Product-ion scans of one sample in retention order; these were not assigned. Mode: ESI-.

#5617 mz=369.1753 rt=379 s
367.104 1000; 114.057 150; 187.038 126; 205.051 107; 113.069 88; 325.150 60; 281.165 41; 134.045 35; 87.011 28; 153.069 28; 179.060 28; 207.056 28; 349.090 28; 161.047 21

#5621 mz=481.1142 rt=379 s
157.062 1000; 113.021 551; 131.034 466; 201.087 158; 113.076 117; 149.048 117; 378.151 117; 71.013 93; 89.026 93; 161.049 93; 422.172 93; 100.037 70; 160.070 70; 300.942 70

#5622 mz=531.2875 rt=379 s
531.289 1000; 501.271 347; 87.012 109; 444.259 109; 514.272 109; 104.038 82; 113.021 82; 513.272 82; 161.040 55; 174.088 55; 251.145 55; 378.154 55; 439.289 55; 457.299 55

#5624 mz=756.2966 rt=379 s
756.295 1000; 535.199 329; 314.122 39; 174.021 29; 376.126 29; 536.217 29; 298.160 20; 342.147 20; 376.145 20; 531.273 20; 552.154 20; 119.035 10; 143.049 10; 160.055 10

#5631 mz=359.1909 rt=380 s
179.056 1000; 161.045 298; 87.007 228; 272.096 70; 229.169 62; 99.011 44; 145.099 44; 117.020 43; 159.029 41; 180.064 37; 125.025 28; 85.031 28; 141.018 26; 101.023 24

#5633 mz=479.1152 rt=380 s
113.024 1000; 161.047 209; 131.033 204; 149.047 102; 89.027 76; 85.027 68; 71.013 54; 258.109 54; 479.110 54; 179.051 41; 59.015 27; 95.013 27; 100.038 27; 101.025 27

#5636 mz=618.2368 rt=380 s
174.088 1000; 161.043 739; 131.034 473; 149.042 417; 113.024 258; 131.081 203; 143.034 122; 85.030 81; 149.050 81; 164.039 81; 276.139 81; 281.090 81; 443.138 81; 459.221 81

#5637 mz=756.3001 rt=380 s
756.299 1000; 535.215 215; 174.090 35; 314.114 28; 174.031 21; 113.023 14; 131.034 14; 131.083 14; 161.043 14; 378.151 14; 536.191 14; 618.247 14; 618.279 14; 712.427 14

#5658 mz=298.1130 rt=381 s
118.049 1000; 74.025 514

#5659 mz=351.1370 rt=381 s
118.050 1000; 154.063 600; 74.029 198; 131.081 134; 93.044 62; 137.033 62; 289.073 62; 110.078 41; 59.010 21; 67.030 21; 72.006 21; 80.040 21; 100.043 21; 109.034 21

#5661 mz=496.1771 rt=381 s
154.063 1000; 179.056 769; 161.043 206; 272.093 53; 89.022 43; 87.008 32; 93.045 32; 113.025 32; 117.017 32; 136.055 32; 155.067 32; 229.162 32; 73.028 21; 180.058 21

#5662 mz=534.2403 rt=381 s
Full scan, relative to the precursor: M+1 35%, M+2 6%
534.234 1000; 370.168 769; 414.198 569; 490.218 460; 154.061 237; 253.084 146; 270.106 115; 353.148 105; 472.211 88; 287.127 59; 297.117 59; 314.132 59; 165.102 44; 173.094 44

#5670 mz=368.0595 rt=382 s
114.054 1000; 192.033 782; 214.047 244; 143.044 236; 205.049 206; 187.040 154; 350.096 143; 158.042 132; 206.058 130; 78.959 97; 140.010 97; 188.043 97; 180.058 77; 99.057 58

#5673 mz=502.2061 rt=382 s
131.034 1000; 229.094 1000; 100.037 500; 101.024 500; 154.061 500; 179.049 500; 183.080 500; 201.118 500; 214.057 500; 229.081 500; 256.984 500; 259.117 500; 272.137 500; 325.109 500

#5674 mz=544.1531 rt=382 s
367.106 1000; 87.008 86; 154.063 86; 368.105 86; 369.182 86; 544.149 86; 156.000 43; 307.081 43; 324.030 43; 343.153 43; 366.102 43; 458.210 43; 500.224 43; 500.243 43

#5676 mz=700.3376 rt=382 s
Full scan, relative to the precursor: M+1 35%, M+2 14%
585.304 1000; 584.308 600; 611.126 600; 611.157 600; 584.342 400; 656.325 400; 115.001 200; 132.030 200; 211.003 200; 366.108 200; 399.183 200; 414.209 200; 468.229 200; 656.358 200

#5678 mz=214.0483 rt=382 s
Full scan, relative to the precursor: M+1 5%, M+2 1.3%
78.961 1000; 140.017 145; 152.999 36

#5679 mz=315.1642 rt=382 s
78.959 1000; 140.012 234; 152.994 33; 145.103 16; 214.047 16; 229.168 16

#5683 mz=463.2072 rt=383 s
367.106 1000; 205.049 162; 187.046 120; 161.043 21; 179.049 21; 192.031 21; 214.043 21; 242.120 21; 368.119 21; 419.047 21; 87.007 11; 89.022 11; 114.054 11; 119.031 11

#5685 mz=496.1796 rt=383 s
154.063 1000; 214.051 518; 179.058 55; 136.050 41; 161.043 41; 59.013 27; 113.024 27; 152.999 27; 155.050 27; 155.069 27; 221.075 27; 71.013 14; 93.042 14; 101.019 14

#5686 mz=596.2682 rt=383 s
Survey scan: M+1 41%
596.264 1000; 214.049 300; 154.065 284; 213.123 43; 83.011 22; 142.048 22; 315.171 22; 337.131 22; 381.099 22; 434.208 22; 566.281 22; 594.395 22

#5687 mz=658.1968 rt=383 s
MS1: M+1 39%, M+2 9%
214.049 1000; 596.253 34; 140.009 21; 78.961 15; 215.058 15; 596.284 15; 152.994 10; 215.043 10; 575.996 10

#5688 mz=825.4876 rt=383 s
781.444 1000; 214.051 887; 782.458 115; 702.928 57; 766.044 57; 766.114 57; 782.426 57; 782.497 57; 140.009 29; 391.091 29; 522.044 29; 596.219 29; 596.253 29; 597.283 29

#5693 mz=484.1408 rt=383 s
214.049 1000; 140.012 53; 152.996 37; 78.959 13; 215.050 12

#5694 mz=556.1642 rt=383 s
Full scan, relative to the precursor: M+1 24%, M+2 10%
214.047 1000; 140.012 28; 152.997 14; 215.050 14

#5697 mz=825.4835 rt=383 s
825.475 1000; 451.082 478; 214.047 377; 781.456 320; 688.124 34; 782.481 34; 452.083 17; 588.092 17; 782.438 17; 140.010 9; 152.996 9; 154.058 9; 215.050 9; 449.660 9

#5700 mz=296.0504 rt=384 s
140.010 1000; 214.047 919; 78.960 577; 152.994 244; 116.069 113; 129.102 113; 128.034 90; 88.041 68; 153.010 67; 130.092 45; 157.128 45; 171.009 45; 114.997 23; 170.996 23

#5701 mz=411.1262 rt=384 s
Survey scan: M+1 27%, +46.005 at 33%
214.047 1000; 140.012 614; 78.960 95; 152.989 95; 152.996 95; 215.048 95; 131.078 63; 236.011 32

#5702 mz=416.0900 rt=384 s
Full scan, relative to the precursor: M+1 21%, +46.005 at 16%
236.034 1000; 161.993 244; 214.041 191; 140.015 154; 234.016 154; 78.956 115; 179.058 77; 144.110 38; 152.985 38; 152.996 38; 154.056 38; 161.040 38; 174.964 38; 177.037 38

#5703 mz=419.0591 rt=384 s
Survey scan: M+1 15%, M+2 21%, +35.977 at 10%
214.045 1000; 182.024 323; 179.062 218; 59.014 149; 78.960 149; 140.014 112; 234.014 112; 236.019 112; 152.997 74; 100.038 37; 128.036 37; 138.983 37; 141.011 37; 148.026 37

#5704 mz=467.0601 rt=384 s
214.047 1000; 140.015 126; 152.994 83; 78.959 25; 215.056 20

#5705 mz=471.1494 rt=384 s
214.047 1000; 140.015 71; 441.214 46; 152.999 34; 88.040 11; 215.056 11; 228.095 11; 241.128 11; 256.117 11; 467.129 11

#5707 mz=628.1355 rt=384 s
391.097 1000; 214.043 595; 154.072 173; 451.070 173; 154.063 115; 383.115 115; 391.041 115; 451.094 115; 432.950 58; 584.271 58; 620.149 58

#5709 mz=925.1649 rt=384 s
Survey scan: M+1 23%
925.166 1000; 451.085 547; 688.128 117; 214.045 108; 452.086 28; 864.079 8; 922.236 7

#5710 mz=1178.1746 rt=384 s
1178.176 1000; 451.085 894; 925.166 727; 688.117 233; 214.049 198; 926.166 100; 452.091 71; 941.155 43; 922.232 29; 926.119 29; 941.116 29; 925.076 28; 78.956 14; 449.681 14

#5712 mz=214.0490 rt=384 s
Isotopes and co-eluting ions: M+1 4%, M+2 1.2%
78.962 1000; 140.014 124; 153.001 30

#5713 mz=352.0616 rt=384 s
78.959 1000; 140.014 250; 152.994 63; 143.046 28; 98.064 20; 176.038 14; 214.049 11

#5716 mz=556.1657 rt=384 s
214.047 1000; 140.010 40; 78.960 13; 152.999 13

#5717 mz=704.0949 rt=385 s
214.045 1000; 451.080 321; 140.012 36; 467.047 19; 78.958 14

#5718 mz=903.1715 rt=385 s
903.168 1000; 688.110 686; 214.049 169; 451.092 107; 689.116 73; 666.118 50; 627.062 40; 473.064 20; 566.015 20; 689.161 20; 842.102 20; 280.007 10; 430.055 10; 467.078 10

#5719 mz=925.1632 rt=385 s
925.166 1000; 451.086 459; 688.121 87; 214.045 69; 452.086 14; 689.128 12

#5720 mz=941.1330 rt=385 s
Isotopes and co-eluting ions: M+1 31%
451.086 1000; 941.134 965; 688.121 486; 925.166 279; 214.049 235; 467.059 102; 704.092 66; 689.135 45; 452.083 34; 926.175 32

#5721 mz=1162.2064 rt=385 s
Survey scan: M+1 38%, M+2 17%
1162.199 1000; 925.145 54; 688.136 45; 451.077 28; 214.047 22; 941.151 8

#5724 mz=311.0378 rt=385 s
114.056 1000; 74.007 873; 128.038 626; 89.026 338; 192.033 338; 83.995 169; 84.048 169; 86.025 169; 131.044 169; 146.031 169; 158.046 169; 192.045 169; 214.041 169; 42.000 85

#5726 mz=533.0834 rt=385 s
214.049 1000; 451.083 102; 140.012 50; 153.004 50; 276.943 33; 337.980 33; 350.962 33; 473.055 33; 78.955 17; 215.048 17; 296.050 17; 350.931 17; 399.031 17; 412.010 17

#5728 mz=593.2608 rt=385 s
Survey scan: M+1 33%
593.255 1000; 130.087 410; 327.159 321; 462.177 163; 588.099 163; 227.104 130; 210.078 98; 113.033 65; 150.036 65; 150.043 65; 214.045 65; 344.039 65; 348.128 65; 111.016 33

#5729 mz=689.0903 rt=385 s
452.089 1000; 214.045 734; 451.086 580; 215.050 536; 453.099 46; 140.017 35; 453.078 35; 152.996 23; 327.162 23; 474.272 23; 593.242 23; 141.015 12; 196.067 12; 216.044 12

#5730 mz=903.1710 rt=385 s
903.168 1000; 688.117 707; 452.089 176; 214.049 175; 689.131 119; 215.050 51; 451.077 50; 627.044 40; 666.125 40; 593.276 30; 474.272 20; 337.973 10; 390.022 10; 412.005 10

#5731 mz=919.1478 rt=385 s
704.107 1000; 688.106 918; 682.111 831; 903.160 736; 903.194 736; 452.089 592; 451.077 444; 666.118 444; 214.047 296; 683.124 296; 704.058 296; 858.088 296; 903.531 296; 452.068 148

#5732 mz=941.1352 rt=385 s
941.147 1000; 451.089 674; 688.128 660; 214.047 241; 704.107 93; 467.059 80; 903.168 42; 689.128 32; 919.141 32; 452.077 21; 666.136 21; 879.971 21; 881.139 21; 903.151 21

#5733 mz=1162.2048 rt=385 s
1162.204 1000; 925.158 62; 688.121 55; 451.086 29; 214.043 24; 941.134 11; 1158.504 5

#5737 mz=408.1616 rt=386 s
143.044 1000; 100.044 341; 364.138 335; 89.028 187; 99.056 148; 187.073 130; 119.039 118; 157.060 113; 59.012 111; 101.023 103; 58.031 68; 128.034 68; 408.166 68; 142.051 51

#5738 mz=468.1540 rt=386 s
214.047 1000; 143.048 413; 215.050 374; 140.015 196; 152.992 117; 157.060 117; 247.076 117; 468.153 117; 78.962 78; 99.054 78; 100.037 78; 101.026 78; 364.127 78; 89.021 39

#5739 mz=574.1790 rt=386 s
214.050 1000; 140.009 76; 215.044 76; 78.957 38; 215.054 38; 216.054 38; 247.073 38; 312.014 38; 359.106 38

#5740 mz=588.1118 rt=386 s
588.116 1000; 150.045 330; 344.042 310; 214.050 95; 210.999 70; 437.060 70; 78.959 35; 96.970 35; 133.016 35; 323.033 35; 362.052 35; 476.076 35; 544.340 35; 545.101 35

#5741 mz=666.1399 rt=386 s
451.089 1000; 214.054 345; 588.099 333; 150.042 127; 344.039 127; 666.143 126; 452.074 85; 589.098 85; 110.979 42; 337.038 42; 344.052 42; 390.031 42; 413.078 42; 588.065 42

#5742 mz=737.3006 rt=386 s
737.304 1000; 451.080 432; 719.277 369; 214.043 222; 588.109 148; 666.063 148; 445.220 74; 475.190 74; 475.236 74; 484.025 74; 500.036 74; 573.191 74; 666.082 74; 666.103 74

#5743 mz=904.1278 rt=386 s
689.109 1000; 688.128 342; 451.086 171; 475.240 171; 719.281 171; 737.289 171; 430.052 85; 430.076 85; 452.092 85; 628.048 85; 666.052 85; 666.114 85; 668.125 85; 690.076 85

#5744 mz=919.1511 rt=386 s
919.142 1000; 704.081 124; 682.108 117; 643.014 29; 666.111 29; 689.117 29; 858.080 29; 904.140 29; 214.041 15; 451.074 15; 512.126 15; 581.985 15; 666.056 15; 666.158 15

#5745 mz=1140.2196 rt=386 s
1140.207 1000; 919.150 216; 925.145 215; 903.160 130; 925.171 130; 688.110 86; 903.122 86; 903.190 86; 704.051 43; 710.115 43; 864.084 43; 864.109 43; 919.108 43; 919.120 43

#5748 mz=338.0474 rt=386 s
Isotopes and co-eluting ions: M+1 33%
162.026 1000; 143.044 667; 162.036 667; 74.024 333; 81.045 333; 128.033 333; 143.054 333; 154.063 333; 175.024 333

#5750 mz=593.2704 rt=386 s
593.263 1000; 214.052 126; 327.162 126; 130.086 76; 227.099 76; 78.958 50; 140.010 50; 214.058 50; 301.139 50; 301.154 50; 328.177 50; 348.128 50; 103.040 25; 113.030 25

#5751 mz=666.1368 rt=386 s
451.077 1000; 214.050 324; 130.089 194; 593.269 194; 327.167 130; 337.049 130; 413.078 130; 429.059 130; 594.283 130; 605.084 130; 110.984 65; 327.142 65; 337.059 65; 389.967 65

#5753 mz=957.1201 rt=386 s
451.092 1000; 957.112 578; 467.072 528; 704.096 528; 214.052 422; 942.143 422; 689.124 317; 704.069 317; 452.074 211; 704.137 211; 721.064 211; 942.117 211; 467.008 106; 468.047 106

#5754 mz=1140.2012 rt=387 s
1140.212 1000; 925.154 118; 903.194 71; 451.077 47; 903.152 47; 925.090 47; 1080.173 47; 904.127 24; 904.165 24; 926.146 24; 957.047 24; 1017.966 24; 1018.997 24; 1078.991 24

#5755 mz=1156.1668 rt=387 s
1156.177 1000; 919.150 115; 682.108 86; 941.121 86; 1096.127 86; 903.147 57; 941.156 57; 1095.936 57; 819.013 29; 903.114 29; 903.194 29; 919.112 29; 941.177 29; 941.444 29

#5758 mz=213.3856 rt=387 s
78.959 1000; 140.012 129; 152.997 63; 96.970 23

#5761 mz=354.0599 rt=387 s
214.051 1000; 117.022 927; 140.012 526; 73.028 421; 78.958 316; 162.020 316; 143.046 211; 152.994 211; 74.023 105; 99.011 105; 154.063 105

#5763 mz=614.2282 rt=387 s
614.225 1000; 212.103 471; 214.049 416; 295.147 171; 179.049 137; 96.010 68; 215.058 68; 231.091 68; 296.152 68; 299.082 68; 299.097 68; 313.146 68; 451.097 68; 142.048 34

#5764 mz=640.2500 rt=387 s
214.051 1000; 403.196 1000; 614.211 1000; 359.154 250; 403.095 250; 403.213 250; 415.176 250; 425.023 250; 451.085 250; 485.018 250; 615.288 250

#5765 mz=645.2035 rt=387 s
408.160 1000; 645.203 66; 187.073 53; 214.045 53; 409.163 53; 364.135 39; 378.145 26; 409.123 26; 429.985 26; 143.044 13; 157.069 13; 321.116 13; 364.116 13; 403.179 13

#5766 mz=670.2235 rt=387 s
408.172 1000; 433.199 741; 415.176 339; 214.047 170; 415.202 170; 433.992 170; 645.189 170; 212.105 85; 364.127 85; 409.143 85; 418.179 85; 434.191 85; 528.010 85; 567.071 85

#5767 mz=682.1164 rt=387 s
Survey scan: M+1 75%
433.193 1000; 214.053 667; 408.157 667; 467.062 667; 415.174 333; 429.085 333; 433.217 333; 621.042 333; 645.185 333; 645.210 333; 670.385 333

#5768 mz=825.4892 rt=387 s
825.491 1000; 781.464 288; 588.095 66; 782.446 66; 467.056 33; 682.107 33

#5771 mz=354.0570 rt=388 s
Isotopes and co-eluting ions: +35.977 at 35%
117.019 1000; 214.053 441; 73.030 201; 140.009 134; 78.959 67; 152.992 67

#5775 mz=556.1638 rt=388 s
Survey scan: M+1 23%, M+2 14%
214.049 1000; 140.012 24; 152.997 18; 215.054 15; 78.959 15

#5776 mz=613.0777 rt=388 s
214.051 1000; 376.028 37; 140.012 28; 215.056 28; 152.994 19; 360.025 19

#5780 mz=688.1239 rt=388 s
214.049 1000; 451.082 987; 688.121 131; 656.056 59; 337.025 36; 337.033 36; 452.089 36; 473.269 36; 111.018 24; 134.051 24; 215.050 24; 408.157 24; 452.110 24; 78.959 12

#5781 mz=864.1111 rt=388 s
451.088 1000; 214.045 432; 864.112 148; 688.084 99; 391.091 49; 391.113 49; 408.155 49; 452.077 49; 628.135 49; 649.042 49; 688.043 49; 710.040 49; 710.077 49; 804.361 49

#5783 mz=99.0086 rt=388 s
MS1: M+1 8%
59.016 1000

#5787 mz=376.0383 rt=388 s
214.049 1000; 78.962 353; 117.020 353; 140.010 353; 153.003 353; 154.060 353; 80.964 177; 96.001 177; 110.068 177; 155.040 177

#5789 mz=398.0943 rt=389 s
214.047 1000; 154.061 832; 140.007 129; 152.996 70; 161.056 70; 78.959 47; 93.048 47; 137.034 47; 338.037 47; 131.047 23; 171.002 23; 176.036 23; 280.935 23

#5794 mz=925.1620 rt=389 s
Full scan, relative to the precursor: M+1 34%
925.149 1000; 656.049 934; 451.082 474; 634.066 213; 328.042 142; 451.094 142; 657.053 142; 688.065 142; 688.117 142; 865.021 142; 111.016 71; 214.043 71; 305.009 71; 305.024 71

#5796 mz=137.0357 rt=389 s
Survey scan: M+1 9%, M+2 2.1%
76.965 1000

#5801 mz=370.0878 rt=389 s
154.065 1000; 72.994 52; 214.051 52; 93.044 39; 193.035 39; 78.959 26; 89.023 26; 101.027 26; 103.007 26; 113.029 26; 117.023 26; 133.012 26; 137.032 26; 140.017 26

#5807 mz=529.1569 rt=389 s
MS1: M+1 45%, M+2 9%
154.061 1000; 529.160 426; 93.053 43; 155.061 43; 161.049 43; 179.054 43; 205.051 43; 247.067 43; 349.093 43; 469.148 43; 101.026 22; 115.039 22; 137.027 22; 169.031 22

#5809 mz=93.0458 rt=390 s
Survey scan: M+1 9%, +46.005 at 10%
66.039 1000

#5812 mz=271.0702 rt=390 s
78.960 1000; 154.066 596; 171.006 336; 152.997 252; 61.985 168; 93.044 168; 110.072 168; 137.037 168; 166.992 168; 188.934 168; 197.030 168; 71.011 84; 89.022 84; 96.968 84

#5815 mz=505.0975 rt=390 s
134.048 1000; 328.039 441; 154.063 166; 78.958 83; 505.104 83; 107.033 42; 155.038 42; 161.059 42; 164.039 42; 240.095 42; 328.065 42

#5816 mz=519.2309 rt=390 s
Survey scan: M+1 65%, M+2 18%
134.046 1000; 400.183 381; 475.205 381; 100.037 254; 119.032 254; 154.061 254; 160.066 254; 254.115 254; 298.133 254; 328.042 254; 59.010 127; 101.017 127; 153.065 127; 210.118 127

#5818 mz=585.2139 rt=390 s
408.160 1000; 134.050 167; 187.071 167; 214.047 167; 328.042 167; 430.134 167; 466.094 167; 119.032 84; 154.059 84; 157.058 84; 409.114 84; 409.154 84; 526.097 84; 565.085 84

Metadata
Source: Homo sapiens
Instrument: ABI Sciex 6600 TripleTOF
Preparation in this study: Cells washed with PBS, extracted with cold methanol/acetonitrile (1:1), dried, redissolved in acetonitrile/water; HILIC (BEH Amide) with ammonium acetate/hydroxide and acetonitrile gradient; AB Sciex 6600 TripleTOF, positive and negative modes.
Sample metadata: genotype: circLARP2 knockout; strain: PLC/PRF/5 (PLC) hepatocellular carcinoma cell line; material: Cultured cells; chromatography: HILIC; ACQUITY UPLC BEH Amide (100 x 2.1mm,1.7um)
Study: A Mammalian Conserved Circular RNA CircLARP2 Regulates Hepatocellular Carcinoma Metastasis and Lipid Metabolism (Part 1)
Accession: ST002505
